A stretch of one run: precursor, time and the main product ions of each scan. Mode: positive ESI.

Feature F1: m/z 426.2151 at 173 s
406.1880: 1000
129.1046: 764
173.1303: 742
201.0927: 708
215.1407: 596
386.8638: 567
394.1388: 551
159.0918: 540
244.1693: 534
120.0827: 528

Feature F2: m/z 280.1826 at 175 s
129.1039: 1000
110.0734: 524
201.0448: 436
120.0798: 415
155.0780: 415
183.9135: 379
223.0780: 371
186.1279: 347
212.9232: 323
113.9682: 319

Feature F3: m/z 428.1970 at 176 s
201.1252: 1000
129.1015: 950
203.0991: 518
240.1313: 498
169.1355: 488
370.8813: 442
203.0813: 437
348.8246: 427
266.0946: 422
299.9217: 417

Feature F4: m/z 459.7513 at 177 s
203.1052: 1000
175.1073: 995
272.1592: 804
230.1203: 741
157.0995: 651
428.7345: 646
345.1618: 614
132.1042: 608
155.0802: 550
130.0872: 513

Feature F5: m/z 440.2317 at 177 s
408.2345: 1000
254.1294: 945
157.1305: 922
436.2594: 898
229.1547: 883
261.1324: 875
408.7356: 875
129.1008: 836
389.2455: 805
201.1236: 758

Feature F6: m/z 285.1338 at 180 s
269.9262: 1000
244.9223: 865
195.0829: 757
226.9082: 736
213.0864: 729
237.0744: 635
110.0734: 622
120.0815: 608
207.1089: 608
235.9389: 602

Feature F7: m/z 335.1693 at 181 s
120.0804: 1000
136.0755: 849
129.1035: 752
191.1197: 647
272.1377: 644
251.1033: 543
240.1299: 532
294.9062: 500
276.8913: 435
313.9143: 406

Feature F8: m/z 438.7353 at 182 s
132.1019: 1000
210.1127: 771
224.1069: 710
101.0717: 634
171.1109: 623
394.2206: 623
212.1428: 606
129.1022: 568
255.1011: 568
354.1352: 546

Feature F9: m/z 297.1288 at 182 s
120.0806: 1000
288.8990: 917
104.0557: 711
110.0707: 614
129.1053: 437
278.9045: 414
190.0747: 409
203.0334: 381
141.0081: 377
266.0784: 367

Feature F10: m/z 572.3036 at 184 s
543.2811: 1000
479.1502: 707
549.2709: 707
478.9193: 659
464.7159: 627
451.2392: 587
215.1456: 563
407.9409: 556
505.7660: 556
382.6906: 548

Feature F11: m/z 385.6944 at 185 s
229.1562: 1000
230.1577: 209
136.0763: 116
251.1014: 100
271.1996: 98
110.0713: 92
120.0829: 89
269.9131: 86
215.1410: 84
103.0564: 81

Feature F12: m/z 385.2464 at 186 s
229.1560: 1000
209.1014: 531
102.0538: 515
120.0800: 510
129.1017: 502
294.9048: 494
359.1289: 461
141.0672: 357
129.0681: 344
269.9327: 344

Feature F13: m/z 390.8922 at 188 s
129.1019: 1000
342.1460: 646
132.1033: 533
246.1395: 525
149.0243: 513
381.1970: 483
369.1509: 475
233.1331: 450
256.1830: 433
251.1558: 429

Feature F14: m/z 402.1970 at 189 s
118.0868: 1000
157.1034: 898
129.0995: 877
120.0804: 812
242.1110: 812
217.0864: 753
245.0821: 703
262.1680: 696
136.0842: 645
354.1415: 645

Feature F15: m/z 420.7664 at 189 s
199.1815: 1000
307.6812: 890
397.2121: 423
284.1238: 411
227.1758: 308
285.1265: 280
308.6789: 265
308.1795: 221
129.1035: 215
372.1355: 199

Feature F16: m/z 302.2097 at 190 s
139.9984: 1000
245.8944: 729
272.1279: 609
248.1277: 563
288.9126: 550
147.0506: 490
120.0797: 477
136.0749: 477
258.9138: 464
177.0345: 457

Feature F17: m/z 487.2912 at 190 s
226.0798: 1000
132.0757: 854
244.0916: 838
120.0817: 833
260.1980: 708
243.1107: 697
136.0782: 584
129.1011: 579
225.1266: 579
185.0542: 519

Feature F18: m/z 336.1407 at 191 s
294.9234: 1000
312.9159: 959
188.0707: 919
120.0823: 895
276.8983: 847
161.0175: 823
314.9218: 782
130.0626: 734
159.0914: 677
276.1811: 629

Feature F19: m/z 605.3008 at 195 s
343.1638: 1000
229.1201: 677
230.0808: 417
200.1400: 294
136.0766: 291
263.1463: 254
129.1042: 252
243.1372: 252
226.1134: 237
377.1805: 233

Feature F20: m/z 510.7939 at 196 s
199.1809: 1000
136.0789: 515
420.1869: 489
360.1479: 481
370.8788: 477
120.0777: 379
288.2094: 379
432.3740: 366
129.0997: 353
202.9342: 353

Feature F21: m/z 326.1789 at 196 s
288.2047: 1000
201.1239: 769
120.0799: 634
175.1225: 511
263.9045: 484
284.9212: 473
282.9108: 441
110.0702: 419
259.9236: 414
269.9297: 414

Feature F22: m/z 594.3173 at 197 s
171.1169: 1000
246.0978: 695
435.1782: 695
333.1223: 560
207.1133: 555
434.1965: 510
300.1584: 500
331.1422: 455
459.8408: 450
583.8161: 450

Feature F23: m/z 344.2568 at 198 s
120.0807: 1000
296.1183: 409
109.1027: 403
141.1097: 403
264.0500: 398
207.8944: 387
185.1740: 381
248.1026: 381
140.0031: 376
198.9142: 376

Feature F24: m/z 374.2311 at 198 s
143.1169: 1000
102.0578: 918
291.1054: 903
354.8974: 896
132.1026: 836
197.1318: 754
129.0997: 731
246.1441: 664
358.8926: 664
237.1295: 634

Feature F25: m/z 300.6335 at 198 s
232.9282: 1000
230.9355: 827
241.1180: 722
283.9143: 646
226.0992: 609
181.1374: 602
212.9172: 586
226.9148: 586
256.1002: 579
240.1116: 571

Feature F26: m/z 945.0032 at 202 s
791.6110: 1000
744.3018: 988
464.2813: 781
851.1488: 744
901.4503: 732
937.0190: 732
780.4572: 707
274.9323: 695
501.7369: 671
659.7690: 671

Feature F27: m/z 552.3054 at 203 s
258.1465: 1000
295.1686: 505
230.1517: 307
259.1558: 253
182.0827: 251
343.2365: 214
296.1697: 213
199.1816: 202
129.1056: 195
243.1328: 192

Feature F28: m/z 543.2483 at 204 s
249.1248: 1000
120.0821: 755
110.0709: 728
129.1012: 687
185.1630: 483
340.1920: 377
173.1240: 371
229.1515: 367
166.0854: 354
277.1157: 320

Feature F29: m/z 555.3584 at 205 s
555.3613: 1000
229.1559: 278
447.2453: 278
143.1192: 236
166.0874: 233
331.2348: 188
411.8452: 165
327.1415: 158
364.1929: 158
395.7215: 156

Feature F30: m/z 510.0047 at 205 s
279.1717: 1000
120.0823: 443
231.1029: 375
203.1017: 335
232.1069: 213
267.1345: 182
244.1597: 178
451.4802: 170
416.4949: 161
263.1400: 159

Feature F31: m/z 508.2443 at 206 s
279.1708: 1000
120.0811: 921
231.0989: 746
378.1700: 635
230.0812: 487
203.1059: 392
204.1039: 308
370.9062: 297
388.8956: 295
159.0776: 286

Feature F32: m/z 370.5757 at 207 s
157.1312: 1000
155.0851: 969
235.1185: 798
284.1187: 772
201.1266: 705
158.1388: 585
166.0637: 560
207.1274: 539
326.1488: 513
348.6740: 482

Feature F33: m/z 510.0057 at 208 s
201.1267: 1000
229.1205: 846
243.1340: 663
223.1047: 621
231.1005: 621
185.1598: 574
281.1116: 539
501.1798: 503
262.1680: 473
279.1751: 473

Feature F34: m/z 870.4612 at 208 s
870.4578: 1000
628.3405: 775
473.2278: 729
716.0853: 559
205.0917: 549
313.0739: 541
722.4583: 541
803.7350: 541
491.2052: 514
778.5790: 514

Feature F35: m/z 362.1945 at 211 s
362.1924: 1000
159.0946: 450
170.0600: 328
326.1416: 328
121.0852: 296
289.1528: 296
129.1005: 293
320.9005: 284
289.8959: 257
311.0488: 228

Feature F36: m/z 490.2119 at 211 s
409.1819: 1000
350.8794: 717
490.2078: 679
414.9489: 502
368.1688: 481
327.1020: 460
468.7124: 449
185.1654: 428
462.4477: 417
483.2365: 406

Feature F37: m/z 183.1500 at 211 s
115.9689: 1000
133.9797: 769
140.9625: 564
101.9529: 521
124.9722: 516
106.9685: 414
122.9491: 398
142.9884: 387
97.9621: 371
98.9582: 355

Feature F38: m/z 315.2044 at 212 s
253.1673: 1000
270.1905: 653
278.9054: 579
132.1019: 485
211.1460: 470
305.8861: 465
273.8896: 431
262.2324: 426
239.9482: 421
201.1261: 401

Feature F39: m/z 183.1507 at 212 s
122.9478: 1000
115.9672: 694
133.9809: 641
142.9851: 444
158.9735: 401
124.9756: 394
174.9812: 324
116.9312: 303
134.9420: 285
140.9641: 275

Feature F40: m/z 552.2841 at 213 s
120.0832: 1000
552.2878: 946
147.1133: 743
110.0715: 716
549.1981: 655
229.1563: 602
155.0828: 534
425.2156: 527
265.1183: 521
458.8085: 514

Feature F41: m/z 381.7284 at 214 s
120.0835: 1000
132.1065: 938
201.1246: 856
191.1215: 662
266.1400: 573
293.1770: 559
352.1704: 552
242.1884: 524
326.0778: 524
362.6753: 524

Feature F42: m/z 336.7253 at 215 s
312.9155: 1000
276.8904: 426
300.2157: 395
330.9187: 368
294.9934: 349
319.0782: 345
329.0774: 298
296.8414: 283
329.1605: 283
120.0795: 279

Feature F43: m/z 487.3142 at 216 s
243.1336: 1000
215.1380: 831
245.1847: 312
292.9044: 237
485.7553: 181
301.2155: 161
334.8610: 161
118.0862: 158
230.9248: 156
358.1339: 154

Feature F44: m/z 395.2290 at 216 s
133.0872: 1000
144.0755: 749
177.1105: 574
276.1910: 519
124.0841: 486
370.2606: 459
311.9129: 454
170.0685: 437
392.0717: 437
343.1496: 410

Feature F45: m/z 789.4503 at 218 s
789.4429: 1000
441.2795: 874
401.1918: 546
575.2879: 546
186.0925: 538
642.3161: 538
265.1215: 529
625.8239: 521
669.6926: 513
135.0067: 504

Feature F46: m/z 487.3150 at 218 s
129.1047: 1000
243.1350: 952
215.1366: 828
132.0996: 683
153.0745: 579
396.7237: 572
173.1332: 531
200.1850: 531
419.8443: 510
369.1432: 503

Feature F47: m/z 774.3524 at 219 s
572.2235: 1000
501.1872: 865
573.2256: 749
388.1030: 494
389.1076: 475
473.1974: 467
187.1501: 301
300.1650: 293
247.1161: 286
474.2010: 286

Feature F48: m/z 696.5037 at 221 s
120.0803: 1000
688.2888: 748
130.0646: 732
136.0736: 649
215.1389: 557
683.3010: 448
662.3376: 433
688.4872: 433
665.8817: 428
693.3103: 423

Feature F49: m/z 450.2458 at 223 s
450.2473: 1000
159.0987: 86
388.8941: 84
373.7883: 83
381.8539: 83
234.0899: 82
166.0874: 81
312.2469: 78
448.2487: 76
131.0928: 74

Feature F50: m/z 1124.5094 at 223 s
1088.2562: 1000
1058.0386: 958
1000.6227: 861
951.5374: 791
1005.7096: 791
649.2296: 778
1053.0017: 722
1009.2787: 653
1033.7101: 653
931.4286: 639

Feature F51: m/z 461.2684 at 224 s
133.0855: 1000
144.0778: 884
166.0908: 823
177.1134: 792
188.1072: 286
155.0958: 248
309.1983: 246
102.0676: 194
134.0882: 194
346.1386: 192

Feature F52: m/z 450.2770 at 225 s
124.0804: 1000
133.0864: 893
111.0725: 758
188.0660: 570
102.0710: 532
372.9000: 489
336.3777: 441
117.0891: 436
352.0733: 414
201.1197: 409

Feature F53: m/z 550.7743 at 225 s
509.9998: 1000
187.0712: 809
392.1860: 757
120.0821: 728
463.3083: 654
215.1451: 618
478.8148: 618
436.8632: 603
379.6559: 574
189.1226: 566

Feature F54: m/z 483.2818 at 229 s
120.0809: 1000
144.0780: 1000
133.0848: 779
136.0772: 546
211.1381: 497
401.2834: 466
188.1042: 460
233.1287: 454
477.7354: 454
383.1228: 442

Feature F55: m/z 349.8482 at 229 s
262.1229: 1000
174.0697: 877
349.8450: 806
321.1220: 735
218.0998: 709
306.1472: 709
205.9334: 567
308.3799: 555
240.1117: 548
130.0651: 535

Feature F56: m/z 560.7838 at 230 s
380.1469: 1000
251.1044: 859
538.2784: 798
388.8899: 787
136.0772: 702
242.1574: 624
223.1073: 500
352.1630: 483
447.0172: 444
473.9367: 433

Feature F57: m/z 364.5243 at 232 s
240.1122: 1000
262.1272: 688
284.1451: 658
131.0586: 528
277.1060: 519
174.0723: 502
144.0790: 426
338.9116: 388
300.8864: 376
285.8626: 354

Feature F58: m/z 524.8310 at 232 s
133.0869: 1000
166.0907: 640
144.0777: 591
177.1126: 545
188.1033: 306
221.1400: 228
210.1193: 110
265.1750: 106
353.2198: 96
122.0639: 95

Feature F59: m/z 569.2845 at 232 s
546.2845: 1000
546.7829: 554
538.3008: 356
535.7960: 237
535.2933: 183
538.8035: 161
166.0891: 146
120.0764: 142
547.2740: 141
414.8718: 125

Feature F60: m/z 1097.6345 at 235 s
1097.6237: 1000
1018.2578: 652
946.6569: 526
1004.2080: 467
104.0508: 444
219.1214: 422
361.3272: 400
920.2560: 393
178.0368: 378
565.2836: 363

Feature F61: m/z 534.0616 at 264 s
133.0853: 1000
177.1113: 654
188.1042: 595
146.0928: 545
124.0809: 525
155.1018: 505
166.0898: 383
232.1354: 349
102.0672: 335
265.1678: 335

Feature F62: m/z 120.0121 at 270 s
106.0662: 1000
116.0041: 584
116.9341: 496

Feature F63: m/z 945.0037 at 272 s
233.1591: 1000
945.0004: 1000
779.4065: 795
821.6631: 773
708.3467: 750
274.0947: 728
300.1526: 682
759.7795: 671
632.8034: 659
747.4323: 659

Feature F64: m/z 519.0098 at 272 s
442.4934: 1000
498.5003: 969
451.4978: 892
210.1271: 636
480.5626: 597
197.1414: 550
503.2536: 527
499.9863: 512
130.0989: 496
480.8085: 488

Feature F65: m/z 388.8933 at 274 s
201.0464: 1000
149.0234: 291
202.0538: 249
252.1187: 226
306.9103: 224
272.8933: 215
314.1276: 207
370.8812: 204
337.8759: 196
353.1047: 196

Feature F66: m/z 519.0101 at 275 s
507.5084: 1000
437.8996: 655
469.2474: 647
477.9050: 647
190.0966: 639
144.0827: 630
442.4886: 622
451.4977: 613
420.4684: 605
124.0829: 588

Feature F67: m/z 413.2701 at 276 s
370.8849: 1000
312.9119: 265
295.0952: 247
292.9011: 241
339.3555: 238
334.8640: 226
316.8558: 219
350.8805: 216
352.8830: 210
238.8795: 204

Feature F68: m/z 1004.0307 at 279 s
943.9810: 1000
879.6008: 330
892.1169: 324
1000.8870: 324
800.8938: 291
246.0941: 279
673.3077: 268
387.1926: 262
696.2321: 251
900.2255: 246

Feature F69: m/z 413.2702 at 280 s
370.8864: 1000
334.8605: 511
316.8566: 459
352.8687: 438
332.8689: 430
370.3908: 349
274.8959: 336
256.8858: 323
372.8846: 323
302.8965: 302

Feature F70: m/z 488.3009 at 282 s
488.3057: 1000
413.2721: 458
330.9232: 266
325.1664: 250
348.6721: 247
364.8084: 247
392.8435: 244
404.8034: 234
283.9109: 230
312.9139: 224

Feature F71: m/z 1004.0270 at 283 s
943.9976: 1000
848.6074: 527
975.8479: 488
733.6384: 473
466.7545: 465
1001.1452: 442
596.1475: 395
221.1559: 388
765.6771: 388
958.9307: 372

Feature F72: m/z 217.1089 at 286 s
116.9320: 1000
176.9762: 862
101.9582: 707
134.9466: 596
156.9623: 596
191.9434: 596
195.9110: 542
160.9114: 532
177.9864: 504
131.9784: 486

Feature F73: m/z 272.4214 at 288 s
191.9423: 1000
233.9072: 725
117.9975: 717
156.8950: 650
189.9293: 608
97.9885: 525
220.8985: 525
260.9127: 525
210.9559: 492
247.9960: 492

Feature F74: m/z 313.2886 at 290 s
109.1058: 1000
97.9944: 936
233.8998: 573
150.9398: 564
255.9250: 532
269.9216: 516
242.9137: 508
207.0602: 500
260.8922: 500
186.9269: 476

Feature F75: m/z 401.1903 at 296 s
401.1909: 1000
230.9368: 339
276.9058: 331
254.2118: 309
298.1320: 301
355.2133: 288
329.8576: 275
397.7946: 275
135.0051: 271
232.9282: 267

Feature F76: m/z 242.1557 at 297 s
159.0690: 1000
184.0757: 825
160.0750: 608
97.9914: 376
242.1581: 335
163.9399: 325
183.0319: 314
223.9020: 314
131.9761: 309
173.9629: 304

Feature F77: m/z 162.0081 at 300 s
133.9796: 1000
138.9510: 718
104.0071: 618
142.9978: 537
120.0842: 483
117.9975: 450
146.0771: 443
124.9723: 436
106.9643: 423
120.9516: 423

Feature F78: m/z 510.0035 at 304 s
266.1555: 1000
388.8999: 637
370.8751: 440
307.1718: 435
422.8550: 399
449.4779: 363
385.8466: 357
469.8159: 337
159.0687: 326
300.2250: 306

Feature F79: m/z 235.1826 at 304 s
182.9343: 1000
198.9138: 769
152.9588: 554
166.9323: 531
184.9404: 531
186.9446: 531
191.9505: 523
209.9540: 516
200.9491: 485
195.9054: 477

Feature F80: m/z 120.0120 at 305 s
106.0660: 1000
116.9320: 935
114.6107: 328
73.5448: 98

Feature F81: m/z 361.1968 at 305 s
270.1876: 1000
302.1565: 475
329.8837: 392
302.8930: 387
230.9338: 318
113.0014: 290
290.8948: 286
311.6844: 286
316.1838: 286
271.9210: 281

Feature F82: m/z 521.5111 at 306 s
424.4715: 1000
498.4963: 654
442.9868: 632
500.2667: 566
423.4896: 478
426.8423: 478
402.3166: 471
516.5240: 463
240.9171: 448
451.5087: 448

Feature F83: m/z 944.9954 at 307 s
945.0038: 1000
415.2448: 648
788.6569: 522
244.0876: 495
814.8089: 495
104.0528: 477
834.7444: 468
516.7592: 441
141.0695: 405
762.7062: 405

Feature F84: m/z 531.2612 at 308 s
531.2586: 1000
506.8361: 188
382.4647: 178
397.8661: 171
529.3690: 171
370.8429: 166
451.4843: 156
184.1132: 151
310.8873: 151
133.0827: 148

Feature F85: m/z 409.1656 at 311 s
409.1683: 1000
370.8795: 868
368.8844: 665
314.8589: 635
269.9326: 557
316.8500: 521
357.8852: 497
333.1769: 449
364.3979: 431
274.3418: 425

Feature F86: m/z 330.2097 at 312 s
288.1997: 1000
270.1880: 866
159.0712: 493
162.9552: 486
236.9425: 486
222.8936: 444
154.9565: 437
231.9147: 430
185.0812: 416
269.9228: 416

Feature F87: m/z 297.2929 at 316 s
95.0847: 1000
280.2645: 731
158.9307: 697
121.1036: 655
135.1184: 634
176.9384: 593
269.9228: 545
135.1385: 510
196.9235: 483
114.1276: 476

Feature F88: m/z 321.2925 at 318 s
304.2669: 1000
149.1323: 690
123.1160: 647
133.1028: 625
145.1048: 615
269.9177: 604
119.0882: 551
209.1537: 502
296.9209: 481
314.9359: 396

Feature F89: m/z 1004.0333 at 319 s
944.0035: 1000
245.0368: 516
858.2761: 403
228.1387: 379
945.0175: 379
912.6826: 371
945.0927: 331
856.0386: 323
270.1877: 314
343.2048: 290

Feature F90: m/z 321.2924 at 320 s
269.9251: 1000
234.9036: 648
305.2724: 568
140.1067: 511
252.9156: 511
109.1027: 483
235.9021: 443
251.9101: 420
262.2153: 398
253.2227: 386

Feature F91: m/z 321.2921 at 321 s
296.9167: 1000
271.3241: 602
256.1766: 594
269.9263: 586
301.8755: 578
214.9317: 555
209.1445: 539
260.9228: 516
212.9261: 500
231.9147: 500

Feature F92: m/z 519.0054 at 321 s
498.4996: 1000
314.1628: 756
451.5097: 705
499.0166: 669
507.5000: 669
410.4690: 635
388.8493: 574
424.8504: 565
510.6921: 565
318.8862: 539

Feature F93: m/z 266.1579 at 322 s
159.0681: 1000
249.9492: 702
184.0743: 684
239.9357: 675
217.8799: 623
165.9258: 553
171.9606: 553
204.9298: 553
119.0853: 544
172.0784: 544

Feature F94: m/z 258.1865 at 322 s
159.0695: 1000
258.1848: 807
173.0845: 527
200.9280: 454
236.9503: 417
218.9368: 297
216.9318: 266
198.9184: 199
182.9134: 170
151.9930: 166

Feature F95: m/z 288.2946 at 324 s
175.0682: 1000
176.0692: 751
184.0780: 590
132.0470: 528
277.9301: 516
160.0748: 472
162.0564: 466
177.9093: 460
276.1711: 441
198.9114: 435

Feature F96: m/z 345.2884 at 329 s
268.9166: 1000
254.8754: 759
254.9294: 759
265.9355: 736
288.9023: 736
267.9221: 724
338.8973: 712
236.9139: 701
223.9288: 689
262.9386: 689

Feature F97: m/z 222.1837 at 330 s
140.9574: 1000
116.9319: 943
176.9802: 848
158.9683: 671
101.9512: 633
135.9402: 620
122.9484: 430
136.9661: 430
180.9538: 411
136.9486: 399

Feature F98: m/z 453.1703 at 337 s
453.1641: 1000
197.0339: 484
328.0885: 469
319.0888: 406
173.0177: 348
276.0700: 336
138.9970: 305
119.0843: 301
130.0421: 277
164.0138: 273

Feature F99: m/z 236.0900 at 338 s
107.0851: 1000
135.0827: 821
133.0437: 672
160.0466: 632
140.9859: 468
98.9757: 438
170.9677: 398
194.9455: 388
114.0338: 378
131.0244: 373

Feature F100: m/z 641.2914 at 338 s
434.1885: 1000
367.1481: 580
434.6919: 510
437.1949: 466
435.1930: 331
368.1573: 186
377.1587: 176
478.4794: 169
294.1147: 150
465.8563: 150

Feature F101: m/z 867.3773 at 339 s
453.1711: 1000
454.1711: 243
455.1750: 108

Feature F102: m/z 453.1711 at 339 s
453.1667: 1000
370.8924: 587
352.8766: 572
334.8598: 471
357.8664: 471
359.8683: 471
425.8436: 471
292.9043: 449
312.9012: 449
396.8187: 449

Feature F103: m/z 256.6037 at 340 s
135.0816: 1000
234.9405: 712
252.9521: 575
225.0231: 568
107.0856: 555
119.0862: 527
169.0552: 521
231.9325: 514
232.9291: 486
240.9428: 486

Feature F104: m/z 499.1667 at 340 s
437.1959: 1000
295.0815: 336
185.0118: 309
438.1984: 307
203.0282: 243
277.0768: 217
152.9982: 185
391.8825: 185
259.0644: 170
373.3112: 168

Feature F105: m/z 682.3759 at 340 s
268.1699: 1000
269.1707: 203
269.2039: 201
265.1539: 138
439.2332: 134
438.1986: 123
547.9905: 123
269.2529: 121
437.1955: 119
574.7819: 119

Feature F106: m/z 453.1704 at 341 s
453.1674: 1000
297.9395: 706
252.0080: 647
354.8931: 622
111.0739: 597
311.1575: 597
334.8621: 546
426.3243: 546
388.8919: 521
386.8401: 487

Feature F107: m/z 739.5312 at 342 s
325.3239: 1000
326.3275: 511
308.2959: 205
437.2057: 144
177.1615: 78
347.3021: 78
307.7825: 77
199.1079: 76
348.3228: 72
662.7575: 70

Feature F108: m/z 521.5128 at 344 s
498.4966: 1000
451.5121: 673
507.5024: 551
188.1069: 519
430.9060: 417
350.3985: 410
424.4853: 410
312.9505: 404
442.9951: 404
451.9792: 391

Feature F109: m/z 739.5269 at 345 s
325.3232: 1000
326.3280: 319
308.2966: 272
327.3358: 98
107.0955: 81
583.7485: 71
429.7170: 69
620.8400: 67
234.1203: 66
200.9572: 59

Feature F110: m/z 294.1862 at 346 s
184.0767: 1000
185.0869: 602
117.9975: 423
159.0722: 380
101.9582: 283
137.0027: 283
233.9072: 254
254.8881: 254
198.9170: 247
107.0901: 244

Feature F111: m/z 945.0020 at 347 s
296.1662: 1000
866.6163: 843
782.6490: 800
107.9685: 786
499.7371: 743
558.8195: 729
904.2186: 686
596.1620: 643
836.1422: 643
490.1690: 572

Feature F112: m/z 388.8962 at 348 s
370.8820: 1000
238.8795: 577
282.0360: 577
244.8748: 569
309.8740: 553
153.0671: 545
340.3863: 545
299.9112: 504
200.9205: 488
295.8991: 488

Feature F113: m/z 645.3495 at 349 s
645.3531: 1000
353.2313: 635
475.2306: 314
133.0896: 289
315.1121: 274
322.2749: 245
301.1222: 238
183.1046: 224
257.1618: 209
509.2539: 206

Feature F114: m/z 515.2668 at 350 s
437.1992: 1000
366.8867: 521
384.8816: 436
466.7950: 405
434.3418: 393
408.8456: 386
488.2805: 380
272.2033: 374
176.0666: 368
417.8321: 362

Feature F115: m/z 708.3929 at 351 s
437.1942: 1000
438.2029: 325
294.1772: 236
295.1928: 128
533.7628: 87
226.9498: 83
173.0428: 80
562.7925: 80
580.7615: 79
283.2740: 77

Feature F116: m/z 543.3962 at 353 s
272.2040: 1000
270.1904: 348
451.4975: 306
442.4968: 303
437.1918: 301
273.2089: 282
424.4812: 269
368.2145: 218
138.0460: 215
422.7894: 213

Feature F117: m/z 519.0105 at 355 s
480.4753: 1000
451.4995: 656
508.5086: 626
453.1900: 580
426.8669: 542
508.0016: 496
465.8176: 489
469.3206: 481
421.8528: 458
457.3090: 450

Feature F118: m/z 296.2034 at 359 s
184.0769: 1000
185.0831: 934
159.0688: 374
186.0893: 348
168.0811: 292
198.0940: 203
160.0728: 195
158.9276: 179
210.0891: 140
170.9313: 132

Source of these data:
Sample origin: Homo sapiens
MS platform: maXis
Preparation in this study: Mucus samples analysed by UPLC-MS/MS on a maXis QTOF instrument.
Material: sinus mucus
Title: CF sinusitis samples
